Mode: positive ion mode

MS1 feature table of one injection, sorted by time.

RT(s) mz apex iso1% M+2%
1043 597.601 3.4e1 - -
1043 661.496 1.9e1 - -
1043 554.557 6.9e1 - -
1043 702.645 6.7e1 - -
1043 577.531 6.4e1 - -
1043 601.531 4.7e1 - -
1043 558.485 3.1e1 - -
1043 557.461 3.0e1 - -
1044 591.548 6.4e1 - -
1044 540.544 5.8e1 - -
1044 696.646 5.1e1 - -
1044 694.681 5.0e1 - -
1044 684.631 4.9e1 - -
1044 535.491 4.7e1 - -
1044 445.307 3.5e1 - -
1044 904.673 2.5e1 - -
1044 518.448 2.4e1 - -
1044 424.350 1.8e1 - -
1044 504.444 1.8e1 - -
1044 582.589 7.3e1 - -
1044 590.552 7.1e1 - -
1044 596.593 6.7e1 - -
1044 568.569 6.4e1 - -
1044 704.667 5.9e1 - -
1044 445.319 4.3e1 - -
1044 680.478 2.5e1 - -
1044 542.558 2.5e1 - -
1044 484.487 1.9e1 - -
1045 635.607 6.4e1 - -
1045 649.628 6.1e1 - -
1045 588.545 5.7e1 - -
1045 560.512 4.9e1 - -
1045 585.502 4.2e1 - -
1045 689.649 4.0e1 - -
1045 687.648 3.4e1 - -
1045 539.519 3.4e1 - -
1045 860.657 3.1e1 - -
1045 512.519 2.9e1 - -
1045 687.423 2.1e1 - -
1045 501.406 1.6e1 - -
